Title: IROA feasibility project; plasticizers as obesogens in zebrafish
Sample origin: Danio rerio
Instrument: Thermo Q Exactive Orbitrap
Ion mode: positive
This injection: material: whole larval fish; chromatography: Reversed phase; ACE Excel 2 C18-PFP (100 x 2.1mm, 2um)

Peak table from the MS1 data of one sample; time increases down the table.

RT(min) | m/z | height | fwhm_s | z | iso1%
0.08 | 128.950 | 9.6e4 | 14 | - | -
0.08 | 75.055 | 8.0e4 | 7 | - | -
0.08 | 173.988 | 7.9e4 | 1 | - | -
0.08 | 129.066 | 7.1e4 | 14 | - | -
0.08 | 208.943 | 5.2e4 | 2 | - | -
0.09 | 167.998 | 1.4e5 | 3 | - | -
0.09 | 161.003 | 6.7e4 | 18 | - | -
0.09 | 125.965 | 4.7e4 | 3 | - | -
0.09 | 143.040 | 2.0e5 | 8 | - | -
0.09 | 115.050 | 1.1e5 | 12 | - | -
0.10 | 99.055 | 1.2e5 | 34 | - | -
0.10 | 84.045 | 6.7e4 | 16 | - | -
0.10 | 190.993 | 5.0e4 | 13 | - | -
0.11 | 172.977 | 9.6e4 | 17 | - | -
0.11 | 134.045 | 9.2e4 | 33 | - | -
0.12 | 79.006 | 4.6e4 | 8 | - | -
0.12 | 114.055 | 6.9e4 | 34 | - | -
0.12 | 93.021 | 6.5e4 | 7 | - | -
0.14 | 101.034 | 9.6e4 | 16 | - | -
0.15 | 113.034 | 6.7e4 | 25 | - | -
0.15 | 152.947 | 5.5e4 | 29 | - | -
0.16 | 176.972 | 4.1e5 | 28 | - | -
0.16 | 114.971 | 6.1e4 | 30 | - | -
0.17 | 186.956 | 1.9e5 | 32 | 1 | 6
0.17 | 74.060 | 3.6e5 | 24 | 1 | 6
0.18 | 94.005 | 2.5e5 | 15 | - | -
0.18 | 87.044 | 8.6e4 | 17 | - | -
0.19 | 101.060 | 9.9e4 | 20 | - | -
0.19 | 96.002 | 8.8e4 | 16 | - | -
0.19 | 102.055 | 8.6e4 | 31 | - | -
0.20 | 113.060 | 4.9e4 | 28 | - | -
0.21 | 115.075 | 9.4e4 | 24 | - | -
0.22 | 88.039 | 1.2e5 | 23 | - | -
0.25 | 100.039 | 1.2e5 | 33 | - | -
0.26 | 116.053 | 2.4e5 | 31 | - | -
0.26 | 177.980 | 5.7e4 | 25 | - | -
0.27 | 119.081 | 1.6e5 | 25 | - | -
0.29 | 127.967 | 6.2e4 | 26 | - | -
0.30 | 148.039 | 6.9e4 | 30 | - | -
0.41 | 120.077 | 7.9e4 | 28 | - | -
0.45 | 157.973 | 7.6e4 | 27 | - | -
0.46 | 118.050 | 4.7e4 | 30 | - | -
0.47 | 83.022 | 2.6e5 | 24 | - | -
0.54 | 98.984 | 2.4e5 | 30 | - | -
0.56 | 198.001 | 1.7e5 | 2 | - | -
0.56 | 161.050 | 1.3e5 | 2 | - | -
0.56 | 174.984 | 1.1e5 | 2 | - | -
0.56 | 138.034 | 1.0e5 | 2 | - | -
0.56 | 171.034 | 5.9e4 | 2 | - | -
0.56 | 125.002 | 3.4e5 | 2 | - | -
0.56 | 97.008 | 2.7e5 | 2 | - | -
0.56 | 152.997 | 1.1e5 | 2 | - | -
0.56 | 199.029 | 7.9e4 | 2 | - | -
0.56 | 166.029 | 7.9e4 | 2 | - | -
0.56 | 106.008 | 7.3e4 | 2 | - | -
0.56 | 201.992 | 6.9e4 | 2 | - | -
0.56 | 116.976 | 6.8e4 | 2 | - | -
0.56 | 134.003 | 5.4e4 | 2 | - | -
0.56 | 124.019 | 5.1e4 | 2 | - | -
0.56 | 134.987 | 2.1e5 | 2 | - | -
0.56 | 172.018 | 1.1e5 | 2 | - | -
0.56 | 184.969 | 1.0e5 | 4 | - | -
0.56 | 193.989 | 9.3e4 | 31 | - | -
0.56 | 84.037 | 6.4e4 | 1 | - | -
0.57 | 92.040 | 6.5e4 | 2 | - | -
0.57 | 88.981 | 5.3e4 | 2 | - | -
0.58 | 114.497 | 6.4e4 | 3 | - | -
0.58 | 98.014 | 5.7e4 | 1 | - | -
0.58 | 215.993 | 2.2e5 | 2 | 1 | 17
0.58 | 90.020 | 1.4e5 | 3 | - | -
0.58 | 179.991 | 1.2e5 | 3 | - | -
0.58 | 208.954 | 9.4e4 | 2 | - | -
0.58 | 93.024 | 9.1e4 | 3 | - | -
0.58 | 92.024 | 6.3e4 | 3 | - | -
0.58 | 130.997 | 5.1e4 | 3 | - | -
0.58 | 92.541 | 1.9e5 | 2 | - | -
0.58 | 118.035 | 1.3e5 | 3 | - | -
0.58 | 134.991 | 1.2e5 | 2 | - | -
0.58 | 187.056 | 1.1e5 | 2 | - | -
0.58 | 140.002 | 1.0e5 | 2 | - | -
0.58 | 260.010 | 8.5e4 | 2 | - | -
0.58 | 128.519 | 8.0e4 | 2 | - | -
0.58 | 117.997 | 6.6e4 | 1 | - | -
0.58 | 95.031 | 6.5e4 | 1 | - | -
0.58 | 93.513 | 6.3e4 | 2 | - | -
0.58 | 281.942 | 6.3e4 | 2 | - | -
0.58 | 175.026 | 5.9e4 | 1 | - | -
0.58 | 106.037 | 5.5e4 | 2 | - | -
0.58 | 103.526 | 5.5e4 | 2 | - | -
0.58 | 88.537 | 5.2e4 | 1 | - | -
0.58 | 80.988 | 5.1e4 | 2 | - | -
0.59 | 218.984 | 3.6e5 | 2 | - | -
0.59 | 123.040 | 3.6e5 | 2 | - | -
0.59 | 95.044 | 2.9e5 | 2 | - | -
0.59 | 84.038 | 2.8e5 | 2 | - | -
0.59 | 142.035 | 2.6e5 | 2 | - | -
0.59 | 223.989 | 2.4e5 | 2 | 1 | 27
0.59 | 94.545 | 2.4e5 | 2 | - | -
0.59 | 186.981 | 2.3e5 | 3 | - | -
0.59 | 70.514 | 2.2e5 | 2 | - | -
0.59 | 234.961 | 2.2e5 | 2 | 1 | 24
0.59 | 89.545 | 1.9e5 | 2 | - | -
0.59 | 147.989 | 1.9e5 | 2 | - | -
0.59 | 155.030 | 1.7e5 | 2 | - | -
0.59 | 211.002 | 1.5e5 | 3 | - | -
0.59 | 200.973 | 1.4e5 | 2 | - | -
0.59 | 219.984 | 1.4e5 | 1 | - | -
0.59 | 92.043 | 1.3e5 | 3 | - | -
0.59 | 265.014 | 1.3e5 | 1 | 1 | 22
0.59 | 93.016 | 1.2e5 | 2 | - | -
0.59 | 123.013 | 1.2e5 | 2 | - | -
0.59 | 94.521 | 1.1e5 | 2 | - | -
0.59 | 163.045 | 1.1e5 | 2 | - | -
0.59 | 115.495 | 1.1e5 | 1 | - | -
0.59 | 141.006 | 1.0e5 | 2 | - | -
0.59 | 181.988 | 1.0e5 | 2 | 1 | 23
0.59 | 231.970 | 9.7e4 | 2 | - | -
0.59 | 220.981 | 9.4e4 | 2 | - | -
0.59 | 170.029 | 8.0e4 | 2 | - | -
0.59 | 273.953 | 7.5e4 | 2 | - | -
0.59 | 203.034 | 7.4e4 | 3 | - | -
0.59 | 176.022 | 7.4e4 | 3 | - | -
0.59 | 271.916 | 7.1e4 | 2 | - | -
0.59 | 265.929 | 7.0e4 | 1 | - | -
0.59 | 123.008 | 6.3e4 | 1 | - | -
0.59 | 224.956 | 6.2e4 | 2 | - | -
0.59 | 267.927 | 6.2e4 | 1 | - | -
0.59 | 281.906 | 5.2e4 | 2 | - | -
0.59 | 125.038 | 5.2e4 | 2 | - | -
0.59 | 257.976 | 3.8e5 | 2 | 1 | 17
0.59 | 82.022 | 3.8e5 | 2 | - | -
0.59 | 104.008 | 3.3e5 | 2 | - | -
0.59 | 118.984 | 3.1e5 | 2 | - | -
0.59 | 102.535 | 2.5e5 | 3 | - | -
0.59 | 198.940 | 2.4e5 | 2 | - | -
0.59 | 255.944 | 2.3e5 | 2 | - | -
0.59 | 142.989 | 2.3e5 | 2 | - | -
0.59 | 71.029 | 2.3e5 | 2 | - | -
0.59 | 74.531 | 2.3e5 | 2 | - | -
0.59 | 233.967 | 2.2e5 | 2 | - | -
0.59 | 99.003 | 2.1e5 | 3 | - | -
0.59 | 195.025 | 2.0e5 | 3 | - | -
0.59 | 74.032 | 1.9e5 | 2 | - | -
0.59 | 172.009 | 1.8e5 | 3 | - | -
0.59 | 97.991 | 1.8e5 | 3 | - | -
0.59 | 217.988 | 1.8e5 | 2 | - | -
0.59 | 114.004 | 1.7e5 | 2 | - | -
0.59 | 139.527 | 1.6e5 | 2 | - | -
0.59 | 187.986 | 1.6e5 | 4 | - | -
0.59 | 133.983 | 1.5e5 | 1 | - | -
0.59 | 161.969 | 1.4e5 | 3 | - | -
0.59 | 173.030 | 1.4e5 | 2 | - | -
0.59 | 207.985 | 1.3e5 | 4 | 1 | 22
0.59 | 124.500 | 1.3e5 | 2 | - | -
0.59 | 146.508 | 1.3e5 | 2 | - | -
0.59 | 154.497 | 1.1e5 | 2 | - | -
0.59 | 210.950 | 1.1e5 | 2 | - | -
0.59 | 136.509 | 9.6e4 | 2 | - | -
0.59 | 138.986 | 9.4e4 | 26 | - | -
0.59 | 190.002 | 9.1e4 | 3 | - | -
0.59 | 117.990 | 9.1e4 | 3 | - | -
0.59 | 86.026 | 8.9e4 | 2 | - | -
0.59 | 126.984 | 8.1e4 | 2 | - | -
0.59 | 171.006 | 8.0e4 | 2 | - | -
0.59 | 137.007 | 7.8e4 | 1 | - | -
0.59 | 116.966 | 7.6e4 | 22 | - | -
0.59 | 80.034 | 7.5e4 | 2 | - | -
0.59 | 131.481 | 7.0e4 | 2 | - | -
0.59 | 132.489 | 6.6e4 | 2 | - | -
0.59 | 328.896 | 6.2e4 | 1 | - | -
0.59 | 133.976 | 5.9e4 | 1 | - | -
0.59 | 279.910 | 5.4e4 | 2 | - | -
0.59 | 73.027 | 5.3e4 | 1 | - | -
0.59 | 392.285 | 5.1e4 | 2 | - | -
0.59 | 108.988 | 5.0e4 | 1 | - | -
0.59 | 84.035 | 4.9e4 | 2 | - | -
0.59 | 107.960 | 4.9e4 | 2 | - | -
0.59 | 138.510 | 4.8e4 | 1 | - | -
0.59 | 139.018 | 4.7e4 | 2 | - | -
0.59 | 194.975 | 4.1e5 | 2 | - | -
0.59 | 144.992 | 3.1e5 | 3 | 1 | 17
0.59 | 232.928 | 3.0e5 | 2 | - | -
0.59 | 120.981 | 2.8e5 | 2 | - | -
0.59 | 169.960 | 2.8e5 | 2 | - | -
0.59 | 111.039 | 2.7e5 | 3 | - | -
0.59 | 127.003 | 2.7e5 | 2 | - | -
0.59 | 114.987 | 2.7e5 | 2 | 1 | 9
0.59 | 100.029 | 2.6e5 | 3 | - | -
0.59 | 97.534 | 2.6e5 | 2 | - | -
0.59 | 169.976 | 2.1e5 | 3 | - | -
0.59 | 88.525 | 2.0e5 | 4 | - | -
0.59 | 140.961 | 1.7e5 | 3 | - | -
0.59 | 171.959 | 1.6e5 | 2 | - | -
0.59 | 108.536 | 1.5e5 | 2 | - | -
0.59 | 165.051 | 1.2e5 | 2 | - | -
0.59 | 170.040 | 1.2e5 | 3 | - | -
0.59 | 70.979 | 1.2e5 | 2 | - | -
0.59 | 147.516 | 1.1e5 | 2 | - | -
0.59 | 141.978 | 1.0e5 | 28 | - | -
0.59 | 261.005 | 9.7e4 | 1 | - | -
0.59 | 192.940 | 9.6e4 | 1 | - | -
0.59 | 197.926 | 9.6e4 | 2 | - | -
0.59 | 263.933 | 9.5e4 | 1 | - | -
0.59 | 182.902 | 9.1e4 | 2 | - | -
0.59 | 167.977 | 8.1e4 | 29 | - | -
0.59 | 104.523 | 7.1e4 | 3 | - | -
0.59 | 186.018 | 6.8e4 | 2 | - | -
0.59 | 142.962 | 6.5e4 | 30 | - | -
0.59 | 98.471 | 6.4e4 | 2 | - | -
0.59 | 195.926 | 6.1e4 | 1 | - | -
0.59 | 143.003 | 6.0e4 | 2 | - | -
0.59 | 122.476 | 5.9e4 | 2 | - | -
0.59 | 136.931 | 5.8e4 | 3 | - | -
0.59 | 107.476 | 5.3e4 | 1 | - | -
0.59 | 244.946 | 5.1e4 | 1 | - | -
0.59 | 182.962 | 5.1e4 | 2 | - | -
0.59 | 250.938 | 5.0e4 | 1 | - | -
0.59 | 197.040 | 4.9e4 | 3 | - | -
0.60 | 91.524 | 3.4e5 | 3 | - | -
0.60 | 185.023 | 2.8e5 | 3 | - | -
0.60 | 97.029 | 2.8e5 | 4 | - | -
0.60 | 147.025 | 1.9e5 | 2 | - | -
0.60 | 88.521 | 1.9e5 | 3 | - | -
0.60 | 126.998 | 1.4e5 | 2 | - | -
0.60 | 72.009 | 1.4e5 | 2 | - | -
0.60 | 119.001 | 1.3e5 | 4 | - | -
0.60 | 199.927 | 9.8e4 | 2 | - | -
0.60 | 80.016 | 9.3e4 | 2 | - | -
0.60 | 151.994 | 9.0e4 | 2 | - | -
0.60 | 106.539 | 8.8e4 | 3 | - | -
0.60 | 140.995 | 8.7e4 | 3 | - | -
0.60 | 130.492 | 8.5e4 | 1 | - | -
0.60 | 158.972 | 6.6e4 | 3 | - | -
0.60 | 262.006 | 6.1e4 | 1 | - | -
0.60 | 164.040 | 6.0e4 | 3 | - | -
0.60 | 123.483 | 5.5e4 | 1 | - | -
0.60 | 118.484 | 4.9e4 | 3 | - | -
0.60 | 94.530 | 4.9e4 | 3 | - | -
0.60 | 177.957 | 1.8e5 | 4 | - | -
0.60 | 195.968 | 1.1e5 | 27 | - | -
0.60 | 105.963 | 9.2e4 | 2 | - | -
0.60 | 79.516 | 8.6e4 | 2 | - | -
0.60 | 139.497 | 7.5e4 | 2 | - | -
0.60 | 104.030 | 7.2e4 | 2 | - | -
0.60 | 140.982 | 6.5e4 | 2 | - | -
0.60 | 74.033 | 1.1e5 | 1 | - | -
0.60 | 100.529 | 8.5e4 | 3 | - | -
0.61 | 96.526 | 7.0e4 | 3 | - | -
0.61 | 102.518 | 6.7e4 | 3 | - | -
0.62 | 172.977 | 4.6e4 | 3 | - | -
0.62 | 161.500 | 5.1e4 | 1 | - | -
0.62 | 84.081 | 2.4e5 | 2 | - | -
0.62 | 173.997 | 1.7e5 | 2 | - | -
0.62 | 170.505 | 8.0e4 | 1 | - | -
0.62 | 70.065 | 8.0e4 | 2 | - | -
0.62 | 163.084 | 6.6e4 | 1 | - | -
0.62 | 163.108 | 6.5e4 | 2 | - | -
0.62 | 149.992 | 6.5e4 | 1 | - | -
0.62 | 215.087 | 5.5e4 | 1 | - | -
0.62 | 124.015 | 5.2e4 | 2 | - | -
0.62 | 134.095 | 4.7e4 | 2 | - | -
0.63 | 129.102 | 2.7e5 | 2 | - | -
0.63 | 148.110 | 2.1e5 | 2 | - | -
0.63 | 231.065 | 1.7e5 | 1 | - | -
0.63 | 124.037 | 6.1e4 | 2 | - | -
0.63 | 217.049 | 5.1e4 | 1 | - | -
0.63 | 253.047 | 7.7e4 | 1 | - | -
0.63 | 204.956 | 6.5e4 | 1 | - | -
0.63 | 200.959 | 6.2e4 | 2 | - | -
0.64 | 152.947 | 3.1e5 | 3 | - | -
0.64 | 177.061 | 3.0e5 | 2 | - | -
0.64 | 220.935 | 2.6e5 | 2 | - | -
0.64 | 327.051 | 1.7e5 | 2 | - | -
0.64 | 170.957 | 1.0e5 | 2 | - | -
0.64 | 245.048 | 7.2e4 | 2 | - | -
0.64 | 313.036 | 6.4e4 | 1 | - | -
0.64 | 356.908 | 5.8e4 | 2 | - | -
0.64 | 195.979 | 5.7e4 | 2 | - | -
0.64 | 194.945 | 4.6e4 | 2 | - | -
0.64 | 343.024 | 2.6e5 | 2 | 1 | 11
0.64 | 193.034 | 2.4e5 | 2 | - | -
0.64 | 171.053 | 2.3e5 | 2 | - | -
0.64 | 288.921 | 1.6e5 | 2 | - | -
0.64 | 430.913 | 8.8e4 | 2 | - | -
0.64 | 134.966 | 8.0e4 | 2 | - | -
0.64 | 411.011 | 7.5e4 | 2 | - | -
0.64 | 329.009 | 7.2e4 | 2 | - | -
0.64 | 261.021 | 6.4e4 | 1 | - | -
0.64 | 456.842 | 4.9e4 | 2 | - | -
0.64 | 440.870 | 4.9e4 | 2 | - | -
0.64 | 446.885 | 2.6e5 | 1 | 1 | 8
0.64 | 294.938 | 2.5e5 | 1 | - | -
0.64 | 358.999 | 2.1e5 | 2 | 1 | 10
0.64 | 304.896 | 2.1e5 | 2 | - | -
0.64 | 362.925 | 1.6e5 | 2 | - | -
0.64 | 598.837 | 1.1e5 | 1 | - | -
0.64 | 291.012 | 1.1e5 | 2 | - | -
0.64 | 172.922 | 1.1e5 | 2 | - | -
0.64 | 158.040 | 1.0e5 | 3 | - | -
0.64 | 514.876 | 9.5e4 | 1 | - | -
0.64 | 209.009 | 7.5e4 | 2 | - | -
0.64 | 126.920 | 7.1e4 | 2 | - | -
0.64 | 372.883 | 7.0e4 | 2 | - | -
0.64 | 96.922 | 6.6e4 | 2 | - | -
0.64 | 156.948 | 6.5e4 | 2 | - | -
0.64 | 228.909 | 6.5e4 | 1 | - | -
0.64 | 426.984 | 6.1e4 | 1 | - | -
0.64 | 582.860 | 5.9e4 | 1 | - | -
0.64 | 494.972 | 5.8e4 | 1 | - | -
0.64 | 562.958 | 5.7e4 | 1 | - | -
0.64 | 734.812 | 5.6e4 | 1 | - | -
0.64 | 750.779 | 5.5e4 | 1 | - | -
0.64 | 344.983 | 5.1e4 | 1 | - | -
0.65 | 223.024 | 3.0e5 | 2 | 1 | 7
0.65 | 494.810 | 2.9e5 | 1 | - | -
0.65 | 426.821 | 2.6e5 | 1 | - | -
0.65 | 292.845 | 2.0e5 | 1 | - | -
0.65 | 546.824 | 2.0e5 | 1 | - | -
0.65 | 530.846 | 1.7e5 | 1 | 1 | 11
0.65 | 358.835 | 1.6e5 | 1 | - | -
0.65 | 320.868 | 1.3e5 | 2 | - | -
0.65 | 236.908 | 1.3e5 | 2 | - | -
0.65 | 562.794 | 1.3e5 | 1 | - | -
0.65 | 614.809 | 1.3e5 | 1 | - | -
0.65 | 190.059 | 1.3e5 | 2 | - | -
0.65 | 150.940 | 1.1e5 | 2 | - | -
0.65 | 510.784 | 9.3e4 | 1 | - | -
0.65 | 428.819 | 9.2e4 | 1 | - | -
0.65 | 682.799 | 7.9e4 | 1 | - | -
0.65 | 496.805 | 7.6e4 | 1 | - | -
0.65 | 188.896 | 7.2e4 | 2 | - | -
0.65 | 228.014 | 7.2e4 | 2 | - | -
0.65 | 252.881 | 6.9e4 | 2 | - | -
0.65 | 98.996 | 6.7e4 | 2 | - | -
0.65 | 212.041 | 6.6e4 | 2 | - | -
0.65 | 336.841 | 6.5e4 | 2 | - | -
0.65 | 698.770 | 6.5e4 | 1 | - | -
0.65 | 232.896 | 6.4e4 | 2 | - | -
0.65 | 666.822 | 6.0e4 | 1 | - | -
0.65 | 388.855 | 6.0e4 | 2 | - | -
0.65 | 374.972 | 5.7e4 | 1 | - | -
0.65 | 248.870 | 5.6e4 | 2 | - | -
0.65 | 766.757 | 5.6e4 | 1 | - | -
0.65 | 442.796 | 5.2e4 | 1 | - | -
0.65 | 79.990 | 3.4e5 | 2 | - | -
0.65 | 112.896 | 1.8e5 | 2 | - | -
0.65 | 98.000 | 1.4e5 | 2 | - | -
0.65 | 630.780 | 7.8e4 | 1 | - | -
0.65 | 503.939 | 7.0e4 | 1 | - | -
0.65 | 571.926 | 6.8e4 | 1 | - | -
0.65 | 487.965 | 5.8e4 | 1 | - | -
0.65 | 519.910 | 5.7e4 | 1 | - | -
0.65 | 264.844 | 5.6e4 | 2 | - | -
0.65 | 587.899 | 4.8e4 | 1 | - | -
0.65 | 360.832 | 4.8e4 | 1 | - | -
0.66 | 284.001 | 3.4e5 | 1 | - | -
0.66 | 351.988 | 3.0e5 | 1 | 1 | 10
0.66 | 367.961 | 2.9e5 | 1 | - | -
0.66 | 268.027 | 2.2e5 | 1 | - | -
0.66 | 336.013 | 1.2e5 | 1 | - | -
0.66 | 383.936 | 1.0e5 | 1 | - | -
0.66 | 419.975 | 9.3e4 | 1 | - | -
0.66 | 114.893 | 8.1e4 | 2 | - | -
0.66 | 435.951 | 8.1e4 | 1 | - | -
0.66 | 451.922 | 5.8e4 | 1 | - | -
0.66 | 166.914 | 5.5e4 | 2 | - | -
0.66 | 369.961 | 5.0e4 | 1 | - | -
0.66 | 299.975 | 3.0e5 | 2 | - | -
0.66 | 315.948 | 9.6e4 | 1 | - | -
0.66 | 287.924 | 8.9e4 | 1 | - | -
0.66 | 271.950 | 7.9e4 | 1 | - | -
0.66 | 196.868 | 6.9e4 | 1 | - | -
0.66 | 180.894 | 6.8e4 | 1 | - | -
0.66 | 262.010 | 6.1e4 | 1 | - | -
0.66 | 170.032 | 4.7e4 | 2 | - | -
0.66 | 165.987 | 3.1e5 | 1 | - | -
0.66 | 151.951 | 2.9e5 | 1 | - | -
0.66 | 135.977 | 2.5e5 | 1 | - | -
0.66 | 120.003 | 2.3e5 | 1 | - | -
0.66 | 240.029 | 1.7e5 | 1 | - | -
0.66 | 201.964 | 1.2e5 | 1 | - | -
0.66 | 185.989 | 8.6e4 | 1 | - | -
0.66 | 261.051 | 7.6e4 | 2 | - | -
0.66 | 153.949 | 5.5e4 | 1 | - | -
0.66 | 264.865 | 5.1e4 | 1 | - | -
0.66 | 293.050 | 4.6e4 | 1 | - | -
0.67 | 235.057 | 3.1e5 | 1 | - | -
0.67 | 181.961 | 2.7e5 | 1 | - | -
0.67 | 150.014 | 2.3e5 | 1 | - | -
0.67 | 180.903 | 2.2e5 | 1 | - | -
0.67 | 196.877 | 2.0e5 | 1 | - | -
0.67 | 219.027 | 1.3e5 | 1 | - | -
0.67 | 164.929 | 1.0e5 | 1 | - | -
0.67 | 224.057 | 9.4e4 | 2 | - | -
0.67 | 199.083 | 9.0e4 | 1 | - | -
0.67 | 219.082 | 8.7e4 | 1 | - | -
0.67 | 142.938 | 6.3e4 | 2 | - | -
0.67 | 159.992 | 5.7e4 | 1 | - | -
0.67 | 309.164 | 5.2e4 | 3 | - | -
0.67 | 212.851 | 4.7e4 | 1 | - | -
